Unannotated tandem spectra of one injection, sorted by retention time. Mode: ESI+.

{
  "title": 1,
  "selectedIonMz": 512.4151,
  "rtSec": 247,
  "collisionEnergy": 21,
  "peaks": [[512.4161,100],[436.8217,30],[405.3546,30],[270.6995,36],[180.1000,29]]
}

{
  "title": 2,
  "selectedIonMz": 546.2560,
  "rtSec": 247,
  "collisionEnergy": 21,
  "peaks": [[546.2551,100],[398.3327,6],[266.1913,6],[184.0730,9]]
}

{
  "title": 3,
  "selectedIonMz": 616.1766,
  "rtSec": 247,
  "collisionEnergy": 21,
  "peaks": [[616.1758,100],[305.0961,8],[227.2254,9],[203.0852,49],[127.0896,8],[95.8699,8]]
}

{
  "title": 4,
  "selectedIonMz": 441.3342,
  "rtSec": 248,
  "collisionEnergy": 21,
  "peaks": [[441.3334,100],[292.8382,10],[220.9756,9],[203.0852,16],[118.0219,11],[102.0551,9],[81.9089,10],[77.9170,9]]
}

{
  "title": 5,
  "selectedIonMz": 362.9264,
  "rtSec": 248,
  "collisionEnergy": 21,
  "peaks": [[362.9273,35],[245.1875,32],[216.0243,34],[204.0224,29],[195.1230,90],[158.9641,100],[133.0857,60],[90.9765,53],[71.0855,42],[57.0699,57]]
}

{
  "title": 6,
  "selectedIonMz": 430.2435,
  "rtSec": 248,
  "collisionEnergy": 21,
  "peaks": [[430.2443,100],[411.4734,23],[311.2953,26],[284.1742,24],[208.9543,31],[158.9641,81],[99.8712,26],[98.9841,39],[83.0464,23],[57.9335,27]]
}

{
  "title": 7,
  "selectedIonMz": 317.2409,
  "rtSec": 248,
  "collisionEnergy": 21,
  "peaks": [[299.1615,29],[298.2671,24],[279.9901,24],[276.7920,24],[257.7949,22],[248.1793,22],[240.2302,22],[183.8250,22],[177.9538,22],[102.1278,100]]
}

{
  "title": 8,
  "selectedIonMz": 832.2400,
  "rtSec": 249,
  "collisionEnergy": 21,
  "peaks": [[832.2401,100],[415.0364,9],[359.0287,9],[355.0699,58],[344.9790,7],[299.0622,12],[281.0515,10],[221.0847,10],[202.0778,38],[149.0451,11]]
}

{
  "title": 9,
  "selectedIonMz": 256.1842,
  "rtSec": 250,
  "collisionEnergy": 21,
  "peaks": [[256.1843,100],[203.0852,8],[194.0094,12],[88.0757,5]]
}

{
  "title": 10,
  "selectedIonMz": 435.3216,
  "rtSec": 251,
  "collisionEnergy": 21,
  "peaks": [[200.6349,100],[179.3707,86],[163.9190,81],[101.4823,78],[72.4278,77],[65.3932,86],[64.3661,76],[64.3288,80],[61.4691,77],[50.7665,83]]
}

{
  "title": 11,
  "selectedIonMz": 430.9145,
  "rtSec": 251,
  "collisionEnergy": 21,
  "peaks": [[311.2934,32],[304.6985,26],[253.1806,26],[236.7865,26],[208.9530,41],[183.8976,27],[158.9640,69],[150.8223,24],[135.9352,28],[98.9841,100]]
}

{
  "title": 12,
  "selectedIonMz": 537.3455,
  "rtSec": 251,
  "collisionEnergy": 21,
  "peaks": [[537.3462,49],[385.9162,12],[184.0735,100],[103.9419,16],[101.1346,11],[66.9314,11]]
}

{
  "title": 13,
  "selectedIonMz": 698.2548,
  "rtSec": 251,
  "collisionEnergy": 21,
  "peaks": [[698.2556,95],[386.7303,20],[369.1221,33],[299.0616,27],[295.1031,60],[239.0948,40],[225.0430,24],[221.0844,30],[203.0852,100],[149.0444,24]]
}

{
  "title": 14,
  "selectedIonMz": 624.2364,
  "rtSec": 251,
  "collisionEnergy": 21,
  "peaks": [[624.2358,100],[369.1205,31],[295.1027,34],[239.0953,59],[225.0437,27],[221.0845,54],[139.8729,26],[110.0302,25]]
}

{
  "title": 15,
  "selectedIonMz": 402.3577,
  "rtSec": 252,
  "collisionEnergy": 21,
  "peaks": [[402.3582,100],[355.7438,13],[283.2630,48],[199.9943,13],[126.9728,13],[85.8709,14],[51.9585,14]]
}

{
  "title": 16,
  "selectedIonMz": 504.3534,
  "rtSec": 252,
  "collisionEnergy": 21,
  "peaks": [[500.9120,37],[444.7144,39],[399.3140,35],[247.8553,34],[208.2412,35],[149.0439,36],[102.1277,100],[67.9646,34]]
}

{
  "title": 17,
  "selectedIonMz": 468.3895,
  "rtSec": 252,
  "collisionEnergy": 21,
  "peaks": [[468.3895,100],[451.3636,73],[302.3784,40],[275.8757,35],[184.0735,67],[133.0857,49],[122.9413,32],[104.1069,39],[89.0594,42]]
}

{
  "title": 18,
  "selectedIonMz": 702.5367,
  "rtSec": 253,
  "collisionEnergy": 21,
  "peaks": [[702.5363,100],[399.2827,16],[186.8831,13],[162.1403,14],[152.8457,13],[151.1920,13],[133.0857,23],[89.0597,20]]
}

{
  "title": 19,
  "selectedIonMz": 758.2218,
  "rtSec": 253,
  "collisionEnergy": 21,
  "peaks": [[758.2211,100],[503.1063,14],[429.0883,17],[415.0362,18],[359.0279,15],[355.0698,17],[341.0187,10],[299.0617,29],[281.0504,16],[221.0846,7]]
}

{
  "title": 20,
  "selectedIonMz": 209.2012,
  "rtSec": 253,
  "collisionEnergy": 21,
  "peaks": [[209.2011,100],[149.0231,4],[140.0150,1],[135.1171,2],[65.9640,1]]
}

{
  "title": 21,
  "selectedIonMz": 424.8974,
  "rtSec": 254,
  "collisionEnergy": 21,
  "peaks": [[424.8961,53],[407.3383,100],[394.2415,21],[249.0733,24],[239.9140,24],[239.1489,49],[158.9640,98],[133.0857,32],[96.0148,23]]
}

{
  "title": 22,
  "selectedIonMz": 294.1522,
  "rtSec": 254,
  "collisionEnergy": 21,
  "peaks": [[294.1525,100],[221.1174,11],[69.0234,6]]
}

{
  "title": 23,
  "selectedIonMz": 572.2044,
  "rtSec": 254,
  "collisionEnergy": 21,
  "peaks": [[569.7540,15],[552.0916,13],[505.1914,14],[412.7807,15],[390.0598,16],[184.0733,100],[112.1444,15],[74.9545,15]]
}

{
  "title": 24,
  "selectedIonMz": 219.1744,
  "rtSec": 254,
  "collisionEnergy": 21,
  "peaks": [[219.1743,100],[211.8323,3],[182.8124,2],[160.0345,3],[149.8173,2]]
}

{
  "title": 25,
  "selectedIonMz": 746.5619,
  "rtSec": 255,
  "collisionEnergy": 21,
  "peaks": [[746.5622,100],[729.3920,14],[625.0458,18],[429.2367,13],[312.7525,13],[303.1814,13],[300.2282,12],[236.8506,13],[133.0859,19],[116.0405,12]]
}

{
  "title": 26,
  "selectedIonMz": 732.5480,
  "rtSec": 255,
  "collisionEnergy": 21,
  "peaks": [[732.5459,100],[477.3307,14],[133.0858,22],[124.1432,12],[89.0600,17]]
}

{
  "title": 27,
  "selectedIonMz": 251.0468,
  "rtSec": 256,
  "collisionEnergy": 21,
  "peaks": [[251.0466,100],[159.0913,5],[136.9147,6],[84.9646,6],[75.0871,6]]
}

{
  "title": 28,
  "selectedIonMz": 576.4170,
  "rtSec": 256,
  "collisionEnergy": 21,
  "peaks": [[576.4150,28],[574.8991,18],[493.6949,16],[452.0321,19],[388.9920,18],[331.2911,20],[118.9929,19],[102.1276,100],[84.9815,17]]
}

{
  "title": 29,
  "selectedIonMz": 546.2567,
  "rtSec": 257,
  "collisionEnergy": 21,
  "peaks": [[546.2545,100],[485.2042,5],[184.0735,9],[167.9799,9],[145.8403,5],[138.0194,5],[132.9251,5],[129.8234,4],[89.8669,5],[84.9922,5]]
}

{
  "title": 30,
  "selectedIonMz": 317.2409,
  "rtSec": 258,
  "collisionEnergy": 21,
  "peaks": [[314.1153,37],[311.9386,37],[299.1614,57],[291.9311,33],[203.0852,75],[110.0787,30],[102.1279,100],[80.0604,38],[68.9916,33]]
}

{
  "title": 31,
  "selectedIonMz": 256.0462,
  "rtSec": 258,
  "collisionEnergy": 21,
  "peaks": [[256.0458,100],[194.0092,67],[88.0757,28]]
}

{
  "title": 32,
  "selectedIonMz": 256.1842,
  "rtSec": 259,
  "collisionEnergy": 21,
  "peaks": [[256.1843,100],[194.0094,11],[88.0756,6]]
}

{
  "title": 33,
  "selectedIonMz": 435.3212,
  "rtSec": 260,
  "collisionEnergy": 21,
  "peaks": [[415.0945,92],[306.3701,82],[286.2184,74],[197.0836,100],[159.1701,85],[106.0801,86]]
}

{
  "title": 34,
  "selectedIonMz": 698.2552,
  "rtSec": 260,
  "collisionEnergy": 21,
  "peaks": [[698.2574,100],[369.1213,19],[295.1029,31],[239.0946,30],[225.0426,22],[221.0849,21],[203.0854,84],[149.0453,22],[127.9766,14],[126.9591,14]]
}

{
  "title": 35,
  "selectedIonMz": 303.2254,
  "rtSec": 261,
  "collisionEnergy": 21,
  "peaks": [[274.0595,26],[238.9948,25],[237.1337,30],[226.2659,29],[152.1686,27],[116.8720,26],[102.1278,100]]
}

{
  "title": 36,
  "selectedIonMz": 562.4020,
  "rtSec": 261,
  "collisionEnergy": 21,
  "peaks": [[562.4023,23],[344.7814,15],[233.2445,17],[88.1120,100]]
}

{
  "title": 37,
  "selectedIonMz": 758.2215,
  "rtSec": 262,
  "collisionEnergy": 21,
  "peaks": [[758.2215,100],[503.1074,10],[429.0877,11],[415.0365,10],[359.0281,11],[355.0701,16],[299.0618,22],[281.0511,8],[239.0950,6],[221.0850,7]]
}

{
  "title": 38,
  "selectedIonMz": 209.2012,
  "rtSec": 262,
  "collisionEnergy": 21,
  "peaks": [[209.2011,100],[149.0228,3],[87.9579,1],[68.9102,1],[65.8940,1]]
}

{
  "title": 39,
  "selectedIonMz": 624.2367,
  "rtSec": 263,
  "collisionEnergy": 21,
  "peaks": [[624.2337,100],[594.7625,39],[399.6998,36],[239.0956,68],[221.0847,51],[99.9718,35]]
}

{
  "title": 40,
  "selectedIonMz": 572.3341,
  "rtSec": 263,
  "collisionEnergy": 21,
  "peaks": [[572.3339,86],[482.0917,13],[449.3292,14],[234.8649,11],[198.9172,12],[184.0735,100],[162.8991,13],[134.9029,11]]
}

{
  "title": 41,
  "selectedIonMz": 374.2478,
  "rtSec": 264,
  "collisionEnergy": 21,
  "peaks": [[257.0186,91],[130.4803,82],[130.0617,83],[97.0443,90],[77.6748,77],[76.7521,80],[62.5329,100],[58.4310,82]]
}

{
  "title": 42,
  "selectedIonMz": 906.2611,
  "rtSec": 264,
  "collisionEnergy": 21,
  "peaks": [[906.2603,100],[888.9056,19],[712.3411,17],[474.8631,16],[429.0894,43],[355.0698,36],[225.0432,17],[189.0387,18],[135.9634,15],[105.9647,16]]
}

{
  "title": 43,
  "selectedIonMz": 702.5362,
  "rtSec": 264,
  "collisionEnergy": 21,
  "peaks": [[702.5353,100],[547.0941,10],[390.2621,9],[344.9165,10],[168.1543,10],[133.0860,17],[75.8961,10]]
}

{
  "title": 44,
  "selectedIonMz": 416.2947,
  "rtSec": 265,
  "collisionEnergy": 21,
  "peaks": [[360.2380,77],[267.0860,83],[189.7814,100],[179.1687,71],[145.9136,86],[116.8448,75],[116.8390,93],[82.9837,80]]
}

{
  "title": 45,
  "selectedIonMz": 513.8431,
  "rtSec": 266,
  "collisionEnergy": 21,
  "peaks": [[496.3920,40],[455.3797,40],[251.1800,34],[184.0731,100],[133.0861,58],[121.9246,41],[121.9192,48],[89.0599,67]]
}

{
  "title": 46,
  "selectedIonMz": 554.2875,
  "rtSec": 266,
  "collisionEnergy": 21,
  "peaks": [[554.2875,94],[551.3735,35],[534.5122,39],[455.9200,31],[413.2691,100],[115.1072,27],[98.8995,32],[67.0133,34],[63.0727,30]]
}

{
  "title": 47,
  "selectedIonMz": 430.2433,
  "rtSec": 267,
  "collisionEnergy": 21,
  "peaks": [[430.2399,100],[311.2942,77],[275.8926,22],[206.9176,26],[158.9642,81],[98.9842,66],[68.0710,22],[64.9775,19]]
}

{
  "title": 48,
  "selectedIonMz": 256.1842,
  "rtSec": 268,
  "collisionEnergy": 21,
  "peaks": [[256.1844,100],[194.0094,13]]
}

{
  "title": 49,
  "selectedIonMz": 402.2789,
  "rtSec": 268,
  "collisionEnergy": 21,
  "peaks": [[313.8944,58],[302.9642,63],[283.2632,100],[239.7471,69],[202.0652,94],[112.9245,60],[91.0703,70],[87.9530,62],[60.0809,66],[60.0067,59]]
}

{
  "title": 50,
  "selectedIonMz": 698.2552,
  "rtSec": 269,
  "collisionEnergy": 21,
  "peaks": [[698.2551,100],[577.3672,17],[501.9218,19],[369.1220,21],[295.1022,33],[275.0854,17],[239.0949,28],[238.2681,17],[221.0851,34],[219.0494,17]]
}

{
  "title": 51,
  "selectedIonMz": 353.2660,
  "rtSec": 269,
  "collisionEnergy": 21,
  "peaks": [[353.2661,100],[336.2422,7],[282.2590,7],[264.7425,7],[190.1009,8],[158.9645,8],[95.9620,8],[80.9481,21]]
}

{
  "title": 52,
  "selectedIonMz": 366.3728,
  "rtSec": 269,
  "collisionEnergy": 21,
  "peaks": [[366.3725,100],[284.2939,11],[273.0318,6],[200.7905,7],[199.0060,6],[192.9144,7],[177.9379,7],[60.0444,7]]
}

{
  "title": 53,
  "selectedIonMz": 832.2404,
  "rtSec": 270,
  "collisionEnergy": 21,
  "peaks": [[832.2397,100],[670.3069,5],[429.0854,5],[415.0364,8],[355.0699,56],[299.0620,18],[281.0504,6],[239.0949,9],[221.0848,13],[149.0449,5]]
}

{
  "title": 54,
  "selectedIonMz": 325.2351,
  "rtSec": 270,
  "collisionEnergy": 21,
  "peaks": [[325.2350,100],[203.0855,10],[153.1727,2],[108.0926,1]]
}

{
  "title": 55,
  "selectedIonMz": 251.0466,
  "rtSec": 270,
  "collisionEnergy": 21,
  "peaks": [[251.0466,100],[228.9896,4],[223.0757,6],[152.1791,4],[112.8860,4],[109.1069,4],[94.9661,4],[82.1062,3],[59.9779,3],[55.0557,3]]
}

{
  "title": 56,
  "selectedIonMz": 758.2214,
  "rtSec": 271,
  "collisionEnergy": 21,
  "peaks": [[758.2211,100],[503.1069,11],[429.0887,14],[415.0358,13],[359.0284,15],[355.0704,12],[341.0172,7],[299.0619,27],[281.0508,18],[221.0846,7]]
}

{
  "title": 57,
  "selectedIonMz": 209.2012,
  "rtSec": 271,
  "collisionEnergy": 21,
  "peaks": [[209.2011,100],[191.1781,1],[149.0233,4],[113.0525,1],[112.8968,1],[51.9244,1]]
}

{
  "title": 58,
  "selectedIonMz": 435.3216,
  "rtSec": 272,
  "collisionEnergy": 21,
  "peaks": [[324.9126,82],[296.3215,85],[236.9060,100],[127.9734,89],[98.9842,90]]
}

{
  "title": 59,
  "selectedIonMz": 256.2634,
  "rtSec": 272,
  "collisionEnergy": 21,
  "peaks": [[256.2633,100],[194.0093,1]]
}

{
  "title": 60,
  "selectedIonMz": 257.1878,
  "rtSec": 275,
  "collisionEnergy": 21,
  "peaks": [[257.1883,100],[88.0757,7]]
}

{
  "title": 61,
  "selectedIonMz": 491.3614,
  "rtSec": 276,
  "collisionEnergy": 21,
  "peaks": [[491.3612,64],[484.3724,5],[203.9794,5],[184.0734,100],[178.1119,5],[102.1277,38],[80.0272,4],[60.9699,4]]
}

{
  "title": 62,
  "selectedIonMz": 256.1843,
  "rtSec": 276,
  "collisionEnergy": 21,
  "peaks": [[256.1844,100],[203.0852,10],[194.0092,11],[88.0757,8]]
}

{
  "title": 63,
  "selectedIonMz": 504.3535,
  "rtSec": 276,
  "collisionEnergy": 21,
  "peaks": [[504.3475,14],[457.5460,3],[364.2935,3],[363.2893,100],[289.2520,3],[271.2423,6],[121.1015,3],[102.1279,11],[81.0699,3],[66.0565,3]]
}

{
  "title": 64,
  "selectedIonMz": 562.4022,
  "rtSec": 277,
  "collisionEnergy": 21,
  "peaks": [[562.4036,31],[527.3945,9],[433.1727,10],[324.8953,9],[88.1120,100]]
}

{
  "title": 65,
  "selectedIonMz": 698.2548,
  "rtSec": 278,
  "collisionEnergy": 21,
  "peaks": [[698.2546,100],[641.3054,18],[369.1215,44],[355.3222,16],[299.0623,17],[295.1040,29],[239.0951,42],[225.0430,27],[221.0849,36],[149.0448,19]]
}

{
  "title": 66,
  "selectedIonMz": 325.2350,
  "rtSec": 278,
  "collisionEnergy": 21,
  "peaks": [[325.2350,100],[118.2076,2],[115.8029,2],[79.1356,2],[67.3472,2],[62.4598,2],[54.5221,2],[52.4922,2],[50.2368,2]]
}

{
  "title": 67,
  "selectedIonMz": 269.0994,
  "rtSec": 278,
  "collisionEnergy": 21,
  "peaks": [[269.0994,100],[251.2009,2],[221.0129,2],[157.0131,2],[153.1631,2],[140.9417,1],[139.0027,4],[91.1123,2],[77.0092,1],[58.0826,2]]
}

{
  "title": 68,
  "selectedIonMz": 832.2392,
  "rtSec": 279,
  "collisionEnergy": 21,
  "peaks": [[415.0329,20],[356.0713,78],[355.0698,100],[326.2738,24],[299.0616,30],[281.0515,26],[246.1103,19],[225.0439,27],[207.2174,19],[149.0449,40]]
}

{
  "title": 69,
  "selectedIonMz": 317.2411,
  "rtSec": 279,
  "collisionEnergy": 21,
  "peaks": [[299.1618,38],[218.9912,30],[102.1277,100]]
}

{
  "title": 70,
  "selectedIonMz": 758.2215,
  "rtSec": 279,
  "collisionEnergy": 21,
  "peaks": [[758.2211,100],[503.1069,9],[429.0875,10],[415.0370,12],[359.0282,12],[355.0696,13],[299.0617,24],[281.0504,10],[239.0949,7],[149.0449,8]]
}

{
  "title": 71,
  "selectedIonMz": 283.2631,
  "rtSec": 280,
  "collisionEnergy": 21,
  "peaks": [[283.2628,100],[280.0323,9],[160.9774,9],[107.9580,9],[89.0597,19],[53.9769,9]]
}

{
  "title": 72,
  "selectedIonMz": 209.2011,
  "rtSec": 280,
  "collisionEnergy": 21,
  "peaks": [[209.2011,100],[187.1704,1],[149.0235,4],[116.9104,1],[115.0751,1],[112.1136,1],[94.9830,1],[57.0790,1]]
}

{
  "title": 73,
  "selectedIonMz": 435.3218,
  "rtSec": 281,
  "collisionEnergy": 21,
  "peaks": [[189.1731,81],[153.5603,100],[130.6904,81],[96.1779,80],[89.0596,100],[60.3405,95],[55.7448,78]]
}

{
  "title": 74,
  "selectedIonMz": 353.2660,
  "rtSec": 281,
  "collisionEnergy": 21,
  "peaks": [[353.2666,100],[203.0858,25],[202.0900,8],[184.9141,5],[108.9111,5],[90.0754,5],[84.9628,5],[80.9479,15],[75.0965,5],[57.9959,6]]
}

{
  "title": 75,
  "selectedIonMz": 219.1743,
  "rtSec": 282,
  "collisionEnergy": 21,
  "peaks": [[219.1743,100],[100.0162,2]]
}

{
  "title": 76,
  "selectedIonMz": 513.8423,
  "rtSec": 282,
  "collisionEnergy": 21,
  "peaks": [[124.1192,71],[106.9723,70],[102.1278,100],[88.9306,63],[57.9616,66]]
}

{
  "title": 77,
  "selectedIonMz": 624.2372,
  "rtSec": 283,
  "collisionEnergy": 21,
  "peaks": [[624.2418,100],[380.0391,49],[367.4433,47],[366.3075,51],[239.0952,71],[221.0840,64],[184.0734,62],[149.1925,55],[119.0960,51],[84.8899,45]]
}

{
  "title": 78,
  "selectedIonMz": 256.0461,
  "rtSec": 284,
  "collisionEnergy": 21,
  "peaks": [[256.0460,100],[194.0092,63]]
}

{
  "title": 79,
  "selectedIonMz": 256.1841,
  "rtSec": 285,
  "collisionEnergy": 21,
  "peaks": [[256.1843,100],[194.0093,11]]
}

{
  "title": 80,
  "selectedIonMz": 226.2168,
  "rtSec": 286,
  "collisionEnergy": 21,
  "peaks": [[226.2166,100],[154.1593,25],[133.9908,4],[76.9359,5]]
}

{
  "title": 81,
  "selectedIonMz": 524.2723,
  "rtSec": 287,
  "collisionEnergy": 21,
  "peaks": [[524.2727,100],[506.3507,15],[463.2189,29],[339.2886,9],[186.0784,10],[185.0769,17],[184.0735,51],[105.1104,10],[104.1069,27],[88.0703,4]]
}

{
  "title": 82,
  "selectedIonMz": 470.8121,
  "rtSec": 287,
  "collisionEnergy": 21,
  "peaks": [[258.0502,90],[202.8732,100],[151.9558,92]]
}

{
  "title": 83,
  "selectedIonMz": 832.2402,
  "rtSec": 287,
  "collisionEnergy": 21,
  "peaks": [[832.2404,100],[503.1094,6],[415.0358,9],[359.0276,10],[355.0700,58],[299.0623,15],[281.0515,11],[239.0937,5],[225.0450,5],[221.0848,14]]
}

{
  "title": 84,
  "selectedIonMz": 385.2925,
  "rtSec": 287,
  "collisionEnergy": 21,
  "peaks": [[385.2926,100],[327.2068,2],[222.9445,2],[153.0871,2],[128.9928,2],[57.9115,2]]
}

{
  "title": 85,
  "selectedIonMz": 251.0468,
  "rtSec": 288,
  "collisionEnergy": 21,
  "peaks": [[251.0467,100],[223.0752,3],[107.0756,2],[96.9400,2],[95.8556,3],[80.0923,2],[70.9266,3],[64.0295,2]]
}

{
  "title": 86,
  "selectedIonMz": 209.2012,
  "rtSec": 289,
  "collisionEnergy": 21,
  "peaks": [[209.2012,100],[180.0459,1],[149.0232,4],[135.0810,1],[133.9904,1],[127.1222,1],[87.0368,1],[60.0475,1],[50.9177,1]]
}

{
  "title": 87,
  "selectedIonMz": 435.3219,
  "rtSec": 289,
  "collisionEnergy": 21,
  "peaks": [[403.0473,88],[174.0218,87],[135.7071,83],[72.4898,86],[66.4462,94],[59.1906,100]]
}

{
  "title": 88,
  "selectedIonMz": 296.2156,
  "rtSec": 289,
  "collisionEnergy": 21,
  "peaks": [[296.2155,100],[207.1855,44],[125.1072,21],[90.9769,3]]
}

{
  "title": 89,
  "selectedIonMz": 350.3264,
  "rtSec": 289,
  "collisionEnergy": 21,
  "peaks": [[309.9423,100],[258.0332,76],[128.9943,88],[58.0792,84]]
}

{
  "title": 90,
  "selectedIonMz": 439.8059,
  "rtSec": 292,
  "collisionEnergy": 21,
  "peaks": [[421.2910,77],[318.7917,84],[285.2986,49],[276.2201,35],[267.2880,100],[168.8923,37]]
}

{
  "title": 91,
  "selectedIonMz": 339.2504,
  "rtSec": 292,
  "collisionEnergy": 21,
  "peaks": [[339.2505,100],[228.9235,3],[206.8635,4],[97.1016,4]]
}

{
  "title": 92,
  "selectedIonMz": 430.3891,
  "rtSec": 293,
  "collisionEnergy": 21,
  "peaks": [[430.3883,100],[360.0285,6],[311.2939,53],[158.9638,41],[102.1275,5],[98.9842,12],[96.9200,6],[64.9776,7],[52.0491,5]]
}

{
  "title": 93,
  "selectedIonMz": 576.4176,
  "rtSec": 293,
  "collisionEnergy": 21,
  "peaks": [[576.4220,30],[538.4423,5],[363.3883,6],[102.1277,100]]
}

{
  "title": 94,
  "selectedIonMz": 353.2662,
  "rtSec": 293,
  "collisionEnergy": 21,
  "peaks": [[353.2668,100],[327.0501,4],[231.0053,5],[205.0710,5],[155.8024,5],[80.9478,9]]
}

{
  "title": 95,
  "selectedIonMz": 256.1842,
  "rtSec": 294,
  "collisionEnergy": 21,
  "peaks": [[256.1844,100],[194.0091,11],[88.0756,8]]
}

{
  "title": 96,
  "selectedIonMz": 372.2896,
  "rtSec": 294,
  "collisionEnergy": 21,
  "peaks": [[372.2888,100],[356.0707,45],[127.1053,14],[73.0469,20],[62.0601,45]]
}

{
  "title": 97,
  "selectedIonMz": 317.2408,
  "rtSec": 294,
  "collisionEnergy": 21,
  "peaks": [[235.0779,22],[102.1277,100]]
}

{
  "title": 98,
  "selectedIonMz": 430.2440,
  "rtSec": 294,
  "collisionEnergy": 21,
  "peaks": [[430.2416,60],[360.0266,15],[335.7409,13],[311.2945,100],[203.0853,77],[158.9640,82],[119.0517,11],[98.9841,23],[80.0070,11]]
}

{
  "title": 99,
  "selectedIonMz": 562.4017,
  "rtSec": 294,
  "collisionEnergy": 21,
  "peaks": [[562.4010,26],[515.9335,6],[440.0270,6],[329.8430,6],[237.8015,5],[180.0719,6],[130.8713,6],[109.0568,6],[88.1121,100]]
}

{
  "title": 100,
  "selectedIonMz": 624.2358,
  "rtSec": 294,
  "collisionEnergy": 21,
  "peaks": [[624.2358,100],[562.1936,36],[295.1030,41],[281.2909,31],[239.0949,57],[221.0845,45],[184.0735,40],[75.0505,27]]
}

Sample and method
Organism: Homo sapiens; human cytomegalovirus
Mass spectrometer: Thermo Orbitrap Exploris 240
Preparation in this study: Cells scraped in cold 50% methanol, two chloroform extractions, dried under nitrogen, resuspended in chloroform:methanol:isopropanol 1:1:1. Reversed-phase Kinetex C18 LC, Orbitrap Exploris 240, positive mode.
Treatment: HCMV infection with vehicle (water)
Time: 72 hours post infection
Material: cultured primary fibroblast cells
Method: positive mode, reversed phase C18
Strain: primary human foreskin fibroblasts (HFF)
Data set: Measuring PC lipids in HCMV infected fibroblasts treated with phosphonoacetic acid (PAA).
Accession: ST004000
